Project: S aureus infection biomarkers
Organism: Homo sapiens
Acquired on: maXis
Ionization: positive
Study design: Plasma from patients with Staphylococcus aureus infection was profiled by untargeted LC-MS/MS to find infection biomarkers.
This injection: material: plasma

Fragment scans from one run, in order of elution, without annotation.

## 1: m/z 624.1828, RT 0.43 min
122.0607: 41
149.0184: 23
173.0752: 33
175.0901: 27
289.9395: 16
331.9536: 23
351.9649: 17
393.9704: 35
413.9776: 26
415.9748: 23
455.9857: 31
457.9805: 17
475.9989: 27
477.9883: 63
540.0054: 120
541.0192: 21
558.0183: 52
622.0294: 999

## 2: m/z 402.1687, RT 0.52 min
102.0403: 159
121.0530: 227
121.0871: 160
122.0599: 136
122.0968: 560
126.0391: 434
140.0701: 160
143.1183: 198
154.0321: 602
154.0695: 651
156.0497: 190
156.0848: 148
171.0582: 819
175.0906: 363
188.1298: 176
198.0581: 465
216.0680: 999
218.0865: 410

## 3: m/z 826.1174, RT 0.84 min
146.0610: 29
188.0702: 412
189.0739: 46
205.0977: 120
206.0999: 30
227.0210: 10
227.0839: 11
539.9987: 26
622.0282: 999
623.0332: 158
624.0302: 20
644.0052: 13

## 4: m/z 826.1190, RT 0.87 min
146.0605: 28
159.0901: 14
188.0706: 486
189.0750: 65
205.0970: 118
206.0968: 19
477.9850: 11
539.9713: 11
540.0074: 37
621.9154: 26
622.0289: 999
623.0315: 165
624.0443: 19
644.0054: 13

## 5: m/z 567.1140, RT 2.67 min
129.9612: 74
130.9652: 108
155.9988: 79
157.0078: 134
174.0072: 102
198.0110: 81
214.0613: 154
227.0711: 222
228.0764: 76
242.1040: 73
268.0750: 124
270.0911: 78
283.1015: 134
312.0725: 88
327.0897: 110
344.0505: 100
393.2103: 999
394.2158: 118

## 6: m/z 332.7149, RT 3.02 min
101.0248: 68
113.0248: 87
203.0621: 350
204.0681: 271
205.0775: 306
214.1663: 115
224.0936: 74
229.0754: 127
231.0588: 229
231.0904: 235
232.0600: 77
232.0929: 139
245.1087: 999
246.1057: 159
268.1448: 126
288.1502: 449
289.1593: 116
314.1330: 116

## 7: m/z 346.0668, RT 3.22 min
84.0435: 33
85.0267: 42
95.0855: 50
109.1008: 46
130.0509: 111
137.0952: 42
144.1010: 41
147.0637: 33
165.0898: 42
167.0270: 70
184.0476: 37
197.0103: 25
216.9897: 40
217.0246: 999
218.0303: 43
219.0192: 34
239.1305: 41
332.1404: 32

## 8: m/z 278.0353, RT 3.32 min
97.0301: 47
113.9564: 41
149.0180: 42
151.0181: 919
152.0201: 78
153.0176: 307
158.9764: 999
159.9752: 47
160.9734: 477
185.9865: 288
186.9690: 129
187.9855: 140
188.9650: 104
201.0407: 50
204.0030: 54
231.0788: 71

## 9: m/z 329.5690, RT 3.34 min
114.0374: 744
120.0096: 206
122.0285: 130
144.0456: 999
145.0447: 92
151.9839: 105
157.0746: 79
160.0440: 666
161.0386: 89
177.0347: 143
185.0723: 70
195.0280: 83
197.0676: 86
200.0366: 70
202.0513: 422
213.0757: 81
241.0262: 104
285.0300: 88

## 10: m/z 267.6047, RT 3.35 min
100.9704: 39
114.0373: 206
116.0559: 61
117.0656: 52
123.0694: 37
126.0331: 40
143.0691: 38
144.0210: 81
144.0441: 999
145.0495: 91
146.0650: 98
160.0417: 202
186.0519: 62
227.0663: 59
245.0723: 37

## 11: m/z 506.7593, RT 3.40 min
129.1020: 16
158.9770: 142
159.9816: 11
160.9740: 98
162.9707: 13
255.0106: 30
257.0060: 20
329.0459: 999
330.0487: 161
331.0426: 663
332.0459: 104
333.0413: 90
505.0764: 74

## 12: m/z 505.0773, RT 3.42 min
129.1032: 18
158.9769: 136
160.9744: 71
255.0092: 48
257.0057: 13
329.0457: 999
330.0484: 149
331.0432: 506
332.0448: 56
333.0435: 11
505.0762: 60

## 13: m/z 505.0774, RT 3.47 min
158.9774: 127
159.9804: 10
160.9744: 70
255.0083: 29
257.0094: 13
329.0461: 999
330.0492: 152
331.0433: 523
332.0469: 57
333.0412: 15
505.0775: 69

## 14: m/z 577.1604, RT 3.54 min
144.0447: 999
145.0470: 96
172.0415: 94
175.0724: 446
176.0758: 71
186.0553: 834
187.0576: 78
195.0584: 156
227.0490: 446
229.1190: 134
241.0664: 158
261.0339: 108
269.0617: 67
303.0471: 150
487.1318: 196
488.1337: 82
529.1411: 80
577.1577: 102

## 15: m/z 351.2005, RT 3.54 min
114.0370: 250
136.0741: 120
144.0453: 999
145.0469: 101
148.0761: 140
160.0424: 384
162.0873: 104
163.0870: 361
164.0952: 227
177.0340: 237
177.1022: 90
186.0547: 177
187.0884: 200
188.0703: 163
190.0870: 174
191.0834: 380
205.0972: 275
206.1046: 213

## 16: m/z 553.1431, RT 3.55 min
144.0449: 999
151.9845: 355
160.0440: 187
186.0574: 245
188.0731: 136
226.0979: 241
227.0686: 370
228.0788: 228
243.0759: 277
244.1074: 132
269.0796: 572
270.0877: 646
324.1312: 297
341.1362: 228
368.1210: 165
376.1310: 127
400.1013: 167
521.1149: 256

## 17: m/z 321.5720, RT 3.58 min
114.0373: 235
115.0387: 23
116.0501: 43
120.0123: 74
122.0270: 63
144.0450: 999
145.0487: 83
151.9835: 55
160.0426: 293
161.0498: 25
177.0345: 21
186.0542: 130
200.0365: 28
226.0616: 21
227.0704: 32
228.0791: 51
245.0403: 43
287.0436: 22

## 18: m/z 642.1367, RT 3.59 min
114.0384: 110
122.0275: 102
144.0440: 545
145.0522: 89
151.9839: 422
160.0429: 589
186.0554: 744
187.0583: 100
195.0254: 148
215.0826: 246
228.0760: 87
241.0318: 999
242.0343: 105
243.0769: 707
244.0799: 86
287.0478: 192
402.1119: 263
483.0992: 131

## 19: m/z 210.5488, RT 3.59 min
93.0569: 89
105.0370: 220
108.0439: 116
109.0471: 75
118.0659: 59
120.0804: 228
123.0006: 148
124.0067: 93
133.0577: 54
136.0781: 92
149.0619: 82
152.0623: 56
158.9757: 999
159.9787: 116
160.9721: 395
161.9806: 68
162.9713: 130
193.1174: 56

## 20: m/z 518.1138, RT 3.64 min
151.0190: 57
203.0306: 120
205.0195: 42
205.0386: 48
251.0884: 39
271.0083: 38
296.0509: 67
297.0630: 83
319.0768: 39
324.0703: 999
325.0722: 211
326.0096: 53
326.0693: 361
342.0753: 308
343.0684: 44
344.0816: 98
345.0479: 44
518.1143: 109

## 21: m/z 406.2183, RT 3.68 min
233.0678: 918
255.0265: 959
338.2147: 999
404.2133: 816

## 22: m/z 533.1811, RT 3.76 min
113.0304: 48
132.0772: 380
144.0219: 45
144.0461: 120
158.0571: 999
159.0567: 55
160.0367: 67
186.0222: 56
186.0557: 100
199.0706: 88
243.0797: 57
287.0493: 81
402.1092: 47
407.1039: 50

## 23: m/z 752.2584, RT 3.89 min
128.0533: 162
144.0444: 120
160.0427: 464
161.0454: 43
174.0588: 850
175.0618: 86
186.0557: 162
203.0822: 137
244.1090: 104
283.1086: 52
301.1190: 63
330.1266: 85
376.1322: 999
377.1350: 220
378.1312: 61
402.1103: 58
420.1231: 260
421.1237: 80

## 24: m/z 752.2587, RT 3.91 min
128.0522: 134
144.0438: 104
160.0438: 459
161.0448: 51
174.0582: 946
175.0592: 88
186.0549: 110
203.0805: 171
244.1073: 120
283.1088: 96
301.1151: 54
330.1285: 114
333.1458: 103
376.1323: 999
377.1340: 179
378.1318: 85
402.1104: 68
420.1230: 176

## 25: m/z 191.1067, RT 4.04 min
91.0534: 189
92.0570: 32
103.0517: 53
104.0650: 56
105.0698: 30
107.0497: 152
115.0544: 430
116.0593: 93
117.0686: 999
118.0730: 143
119.0782: 49
128.0620: 53
129.0692: 34
130.0780: 64
135.0441: 23
143.0841: 44
145.0649: 27
145.1001: 111

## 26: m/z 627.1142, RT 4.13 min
119.0518: 16
147.0465: 52
179.0715: 48
180.0739: 11
244.0075: 14
255.0102: 20
257.0059: 20
451.0825: 999
452.0854: 270
453.0799: 554
454.0819: 93
455.0761: 26
624.0357: 23
627.1104: 17

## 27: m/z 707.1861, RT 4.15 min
217.1349: 10
219.1144: 14
220.1189: 19
244.0067: 15
489.1495: 32
491.1423: 15
531.1561: 999
532.1587: 269
533.1535: 625
534.1587: 108
535.1500: 41
707.1889: 236

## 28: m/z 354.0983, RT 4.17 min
131.0492: 254
135.0675: 222
136.0765: 409
146.0969: 358
148.0737: 294
158.9772: 590
160.9721: 381
162.0896: 178
167.0826: 285
174.0940: 486
177.1017: 498
178.1105: 257
192.1032: 502
235.1424: 259
245.0780: 999
246.0729: 516
255.0068: 421
257.0056: 289

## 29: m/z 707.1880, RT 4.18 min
81.0463: 30
130.0652: 19
147.1125: 39
217.1318: 21
219.1180: 38
348.9840: 19
489.1415: 23
491.1425: 23
530.1613: 17
531.1548: 999
532.1636: 284
533.0637: 25
533.1524: 721
534.1567: 84
535.1482: 49
545.1142: 20
644.0105: 17
707.1899: 199

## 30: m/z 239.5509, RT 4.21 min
82.0418: 43
93.0593: 50
105.0297: 56
105.0574: 46
121.0528: 149
122.0588: 173
131.0493: 360
132.0564: 132
137.0462: 67
148.0759: 181
158.9768: 999
159.9791: 68
160.9729: 626
162.0922: 82
162.9710: 112
164.0704: 57
172.9572: 79
178.0863: 185

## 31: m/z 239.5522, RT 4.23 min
112.0794: 61
118.0653: 59
122.0614: 49
123.0019: 64
135.0680: 71
136.0768: 236
146.0610: 79
148.0747: 59
151.0195: 999
152.0205: 90
153.0160: 162
158.9764: 315
160.0745: 48
160.9716: 190
162.0934: 51
177.1020: 140
178.0858: 74
210.1132: 124

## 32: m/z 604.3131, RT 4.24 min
126.0539: 139
138.0556: 999
144.0661: 203
145.0718: 82
148.1203: 58
149.1423: 67
168.0666: 258
175.1505: 60
184.0798: 62
186.0773: 672
187.0820: 119
203.1784: 63
204.0860: 566
285.1232: 124
285.2604: 173
286.1252: 65
286.2533: 122
301.1502: 83

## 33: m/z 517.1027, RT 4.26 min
119.0788: 35
140.0703: 166
146.0986: 40
147.0631: 43
173.0531: 38
174.0934: 70
217.0999: 136
245.0910: 466
246.0912: 59
255.0130: 36
257.0045: 36
263.1007: 65
280.1098: 35
342.0715: 35
415.1438: 138
473.1129: 60
515.0760: 44
517.1039: 999

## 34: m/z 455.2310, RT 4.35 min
116.0336: 254
144.0455: 928
145.0486: 478
160.0431: 593
161.0444: 267
162.0402: 944
197.0714: 286
201.0684: 197
202.0495: 999
203.0515: 321
204.0542: 198
213.0654: 493
214.0710: 214
217.0647: 323
219.0626: 639
220.0612: 241
228.0772: 222
261.0507: 516

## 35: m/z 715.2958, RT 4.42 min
193.0971: 28
219.1134: 81
234.1130: 34
234.1363: 27
235.1417: 39
247.1479: 57
259.1448: 23
263.9977: 29
277.1528: 92
337.1161: 999
338.1202: 174
339.1241: 40
369.1430: 475
370.1453: 100
520.1224: 28
522.1254: 26
538.1565: 67
540.1511: 44

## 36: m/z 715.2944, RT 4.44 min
96.0830: 36
140.0736: 51
221.1274: 38
277.1515: 35
279.1177: 38
337.0366: 34
337.1159: 999
338.1169: 254
339.1188: 44
369.1431: 493
370.1301: 45
371.1504: 59
496.1287: 54
512.2556: 41
521.1183: 35
525.0845: 34
538.1465: 86
696.1595: 45

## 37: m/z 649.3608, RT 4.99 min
192.1005: 152
207.1066: 61
234.1135: 999
235.1117: 136
236.1125: 65
236.1364: 68
299.1384: 83
343.1729: 96
359.2032: 152
399.1856: 62
399.3272: 61
400.3337: 97
427.1484: 51
473.3195: 359
474.3297: 59
475.3356: 320
476.3468: 62
649.3579: 292

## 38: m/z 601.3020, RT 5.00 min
297.1167: 118
299.1414: 196
302.1649: 119
346.1951: 202
390.1822: 132
392.1981: 153
404.1956: 172
405.2052: 125
418.2102: 147
445.1973: 141
447.2122: 370
448.2122: 119
476.2187: 615
477.2263: 407
478.2334: 999
479.2384: 950
480.2442: 342
486.2589: 128

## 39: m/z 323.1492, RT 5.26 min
121.0256: 40
133.0293: 107
149.0220: 404
163.0398: 999
164.0453: 114
212.9678: 40
229.1168: 46

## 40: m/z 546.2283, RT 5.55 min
128.0546: 127
144.0451: 397
146.0585: 89
160.0431: 999
162.0415: 77
172.0732: 115
174.0587: 470
184.0738: 166
186.0539: 248
203.1787: 78
243.0764: 507
244.0784: 105
244.1065: 101
287.0461: 95
367.3366: 74
376.1319: 221
377.1380: 75
420.1281: 75

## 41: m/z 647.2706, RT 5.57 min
190.0865: 82
205.0976: 71
255.1135: 107
271.1437: 36
283.1090: 35
285.1253: 50
286.1314: 60
299.1393: 999
300.1433: 199
301.1192: 95
327.1335: 82
329.1506: 54
413.1707: 40
441.1660: 121
442.1685: 37
443.1808: 118
444.1858: 35
647.2695: 248

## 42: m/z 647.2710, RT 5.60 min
115.0397: 33
190.0863: 71
205.0965: 49
255.1143: 85
271.1087: 43
273.1223: 36
286.1311: 54
299.1382: 999
300.1432: 199
301.1180: 93
301.1475: 50
313.1534: 57
327.1339: 113
329.1500: 62
413.1714: 44
441.1636: 102
443.1812: 123
647.2701: 185

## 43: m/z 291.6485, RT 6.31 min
91.0560: 131
104.1060: 341
112.9931: 154
124.9991: 292
131.0014: 210
136.9313: 258
149.0131: 83
154.9410: 159
162.9493: 166
172.9535: 223
180.9570: 145
184.0744: 999
190.9642: 359
192.9604: 114
198.9682: 244
210.9671: 144
216.9791: 509
228.9790: 190

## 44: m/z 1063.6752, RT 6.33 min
104.1080: 199
184.0745: 436
185.0780: 21
258.1121: 15
483.2506: 19
502.3316: 52
503.3333: 15
520.3420: 999
521.3456: 264
522.3486: 41
526.3320: 49
534.3577: 15
542.3247: 45
543.3282: 16
544.3422: 963
545.3456: 271
546.3489: 48
1063.6761: 236

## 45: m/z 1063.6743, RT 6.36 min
104.1077: 372
184.0745: 673
185.0764: 59
258.1122: 35
483.2532: 80
484.2530: 34
502.3298: 81
520.3414: 999
521.3459: 275
522.3496: 56
526.3378: 45
527.3316: 19
542.3244: 180
543.3255: 51
544.3423: 937
545.3463: 290
546.3574: 47
1063.6803: 87

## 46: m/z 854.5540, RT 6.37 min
86.0975: 16
104.1080: 415
105.1111: 25
146.9848: 62
184.0733: 19
337.2733: 26
483.2505: 999
484.2560: 208
485.2549: 42
542.2167: 14
542.3240: 978
543.3268: 280
544.3288: 53

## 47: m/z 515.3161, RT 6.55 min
86.0967: 35
104.1076: 567
105.1113: 29
146.9829: 201
184.0752: 96
198.9708: 33
216.9793: 99
240.1014: 59
313.2748: 349
314.2783: 30
334.9619: 55
415.2245: 29
449.2017: 62
459.2498: 999
460.2511: 46
478.2690: 39
478.3314: 199
479.3350: 47

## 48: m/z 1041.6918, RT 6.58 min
104.1081: 220
105.1111: 16
184.0745: 500
185.0784: 30
258.1121: 17
478.3336: 55
479.3419: 14
496.3424: 999
497.3449: 238
498.3474: 38
510.3564: 15
518.3231: 34
528.3497: 43
544.3443: 23
546.3577: 920
547.3616: 260
548.3630: 52
1041.6904: 137

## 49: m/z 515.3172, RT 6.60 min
104.1072: 428
123.1225: 31
146.9826: 214
180.9574: 36
181.0245: 36
184.0763: 77
185.0801: 27
216.9791: 42
240.0977: 39
313.2770: 360
314.2793: 30
334.9595: 28
449.2024: 39
459.2510: 999
460.2478: 60
478.2593: 37
478.3300: 65
479.3333: 42

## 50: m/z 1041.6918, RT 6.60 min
104.1080: 123
184.0742: 999
185.0790: 48
459.2497: 50
485.2641: 48
496.3418: 229
497.3461: 77
504.3482: 22
518.3247: 91
519.3312: 33
520.3412: 55
522.3576: 402
523.3574: 113
544.3378: 135
545.3437: 62
546.3566: 161
547.3605: 46
1041.6920: 41

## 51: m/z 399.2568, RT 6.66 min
86.0985: 94
125.0022: 178
162.9581: 77
163.0164: 110
184.0718: 249
199.0765: 86
257.0831: 60
257.1090: 83
264.2741: 73
283.2628: 94
313.2064: 126
319.1504: 63
319.1916: 292
320.2011: 62
331.2153: 142
337.2076: 999
338.2096: 169
339.2242: 70

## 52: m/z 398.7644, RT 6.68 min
81.0711: 81
85.0306: 96
86.0997: 104
125.0017: 205
163.0150: 298
183.0324: 65
184.0762: 193
216.9812: 169
228.9792: 69
270.0966: 67
319.1952: 364
320.1974: 175
331.2164: 126
332.2200: 65
337.2065: 999
338.2107: 235
339.2236: 65
355.2087: 70

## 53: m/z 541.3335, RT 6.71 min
86.0986: 32
104.1081: 525
146.9829: 177
184.0749: 134
216.9814: 44
240.1016: 56
254.9963: 28
339.2214: 47
339.2914: 248
340.2950: 33
441.2411: 33
475.2189: 116
476.2227: 26
485.2667: 999
486.2709: 70
504.2848: 39
504.3475: 158
505.3511: 35

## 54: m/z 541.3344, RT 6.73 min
86.0969: 36
104.1080: 537
105.1102: 28
146.9834: 179
184.0746: 143
198.9699: 28
216.9813: 46
240.1020: 44
339.2243: 54
339.2918: 256
340.2940: 36
475.2155: 107
476.2198: 27
485.2677: 999
486.2725: 72
504.2870: 32
504.3477: 153
505.3503: 37

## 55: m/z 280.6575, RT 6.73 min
104.1090: 427
112.9917: 223
118.9206: 105
125.0012: 239
131.0028: 130
136.9333: 249
149.0128: 133
154.9443: 175
162.9478: 173
172.9556: 206
180.9567: 156
184.0756: 999
185.0782: 91
190.9650: 508
192.9622: 113
198.9710: 273
216.9814: 489
228.9797: 160

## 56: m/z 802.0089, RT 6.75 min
93.0741: 16
104.1077: 124
125.0044: 17
133.0855: 29
147.1049: 17
184.0749: 999
185.0782: 59
339.2810: 24
445.2693: 28
475.2156: 25
478.3382: 16
485.2621: 117
486.2679: 16
501.2298: 20
502.3305: 28
504.3466: 44
544.3492: 35
545.3305: 28

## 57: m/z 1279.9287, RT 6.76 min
104.1064: 123
184.0322: 22
184.0749: 999
185.0787: 35
288.1487: 17
480.3365: 22
502.3298: 22
504.3379: 16
522.3608: 355
523.3613: 68
524.3640: 17
544.3380: 37
545.3447: 19
758.5030: 19
758.5746: 232
759.5784: 97
760.5801: 31
1279.9429: 63

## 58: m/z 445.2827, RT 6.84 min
121.0655: 221
141.0549: 208
149.0605: 527
150.0670: 143
151.0769: 320
167.0699: 473
169.0511: 462
177.0599: 155
184.0740: 125
193.0509: 206
195.0675: 999
196.0719: 265
197.0812: 159
221.0478: 196
223.0622: 581
241.0724: 111
319.1969: 121
337.2069: 204

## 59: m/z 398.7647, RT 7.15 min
86.0954: 53
110.9765: 31
124.9998: 88
163.0160: 198
181.0296: 40
184.0769: 177
190.9673: 27
216.9795: 58
224.1040: 33
264.2715: 93
313.2085: 46
319.1956: 441
320.2073: 47
331.2171: 125
337.2069: 999
338.2092: 163
339.2141: 58
355.2208: 89

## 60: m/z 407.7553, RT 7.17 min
125.0016: 171
126.0060: 57
140.9890: 53
157.0146: 81
163.0167: 208
184.0753: 999
189.0065: 71
198.9723: 78
199.0304: 54
225.0433: 76
240.1016: 58
262.2514: 158
264.2701: 225
265.2749: 109
333.1482: 86
334.1779: 62
335.1695: 191
336.1778: 77
